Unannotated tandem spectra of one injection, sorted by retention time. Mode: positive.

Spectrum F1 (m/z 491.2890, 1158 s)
183.0307 95; 193.1028 171; 221.0976 370;
239.0981 254; 389.2444 33; 391.1891 30;
399.2115 42; 407.2452 21; 417.1877 258;
421.2580 38; 435.2162 999; 445.3505 20;
447.2959 139; 455.2679 170; 463.3519 22;
473.2607 659; 474.1145 22

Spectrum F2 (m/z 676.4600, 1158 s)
119.0850 849; 120.0882 236; 129.0901 30;
133.0643 97; 134.0676 41; 136.0890 26;
151.0165 31; 184.0724 999; 219.1712 28;
228.0111 23; 228.9824 23; 268.1251 26;
277.8020 24; 313.1573 31; 366.0441 28;
433.4750 23; 590.5577 27; 676.4561 86

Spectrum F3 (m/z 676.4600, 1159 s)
183.9790 133; 279.0940 27; 477.1841 39;
528.4092 28; 529.3617 46; 545.2964 153;
546.2953 682; 547.2867 569; 563.3125 73;
564.2892 249; 584.4769 30; 585.4780 152;
601.4750 48; 602.4147 459; 603.3786 999;
604.5291 25; 620.3813 28; 641.4574 292;
658.3290 173; 659.3857 808; 660.1031 33;
676.4625 97

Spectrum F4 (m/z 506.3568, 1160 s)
104.0633 65; 124.9088 23; 180.9583 55;
184.0180 55; 198.9849 22; 240.0193 184;
365.2691 483; 417.3065 24; 435.3451 28;
446.2536 77; 447.2565 40; 449.2852 17;
450.2052 46; 468.3579 19; 470.2553 22;
471.2356 29; 487.3613 17; 488.3197 106;
489.3132 96; 497.7703 136; 498.4022 18;
506.3634 999

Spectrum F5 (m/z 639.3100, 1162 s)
219.1730 857; 259.1680 55; 260.1713 46;
337.0218 96; 338.0251 68; 339.0268 34;
365.1935 36; 393.0834 117; 394.0872 152;
395.0892 85; 421.2569 40; 470.1181 72;
471.1200 60; 525.1770 146; 526.1810 553;
527.1835 467; 527.2984 156; 581.2391 92;
582.2433 860; 583.2460 999; 583.3587 263;
639.3124 81

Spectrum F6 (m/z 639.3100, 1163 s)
526.2541 33; 527.3127 50; 581.5162 160;
582.3517 999; 583.2710 585

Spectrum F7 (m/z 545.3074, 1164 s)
137.0109 20; 183.0384 42; 207.0343 32;
209.0895 51; 235.0950 57; 253.0566 65;
263.0779 20; 291.1232 41; 309.0771 57;
323.1784 64; 433.1742 43; 471.3089 109;
485.4162 72; 486.3333 33; 489.2048 387;
509.2760 21; 517.2784 93; 527.2999 999;
528.3539 577

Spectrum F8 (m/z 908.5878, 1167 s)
357.1699 154; 446.3211 185; 475.0991 121;
504.3541 108; 648.6014 999; 675.5500 121;
695.8115 263; 713.5407 115; 749.9009 208;
779.6094 143; 792.6664 115; 817.5950 134;
823.4893 240; 834.6682 143; 848.6885 209;
849.5710 332; 864.7360 119; 873.5327 388;
876.5973 153; 878.4224 135; 890.5574 783;
891.6562 336

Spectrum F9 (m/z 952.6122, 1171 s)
377.1050 82; 397.3338 92; 435.3447 72;
594.4710 91; 696.3588 83; 706.5394 96;
709.5149 76; 712.4694 75; 725.6337 80;
791.2485 77; 811.6004 130; 816.6981 111;
858.5260 104; 867.4260 181; 896.6739 104;
906.6067 131; 908.6831 352; 916.7426 117;
917.7841 157; 934.6817 999; 935.8085 311;
944.0735 93

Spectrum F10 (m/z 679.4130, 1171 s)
184.0675 7; 401.2167 13; 619.4745 12;
623.3911 7; 649.3005 6; 660.6974 7;
661.4424 34; 662.4341 148; 679.4207 999

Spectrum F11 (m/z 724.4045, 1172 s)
259.1475 34; 266.3016 40; 361.2680 374;
364.2477 999; 473.2839 45; 539.4945 30;
583.4586 45; 600.5232 37; 626.5350 56;
636.5585 27; 637.4260 37; 664.5164 74;
668.3115 110; 678.1571 27; 680.2326 29;
681.5293 54; 688.6191 34; 689.4043 35;
690.5276 33; 694.6543 77; 706.4905 385;
707.5605 379

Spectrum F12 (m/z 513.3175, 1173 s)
134.9913 107; 173.0211 71; 184.0337 76;
191.0484 268; 209.0887 999; 221.1262 90;
241.2158 76; 263.2320 61; 265.1291 450;
288.3139 63; 341.1569 538; 399.1120 56;
415.2267 132; 421.2856 163; 439.2891 56;
457.2220 428; 467.2997 92; 469.1862 214;
477.3189 69; 494.3677 449; 495.3579 852;
496.3164 256

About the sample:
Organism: Homo sapiens
Mass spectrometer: LTQ Orbitrap Velos
Preparation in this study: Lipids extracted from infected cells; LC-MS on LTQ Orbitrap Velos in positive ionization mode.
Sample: dose: MOI 5; method: lipidomics, positive ionization, LTQ Orbitrap Velos; time: 72 h post-infection; strain: 2B4; material: cells; treatment: mock infection
Project: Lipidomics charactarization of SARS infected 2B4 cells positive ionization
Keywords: proteomics
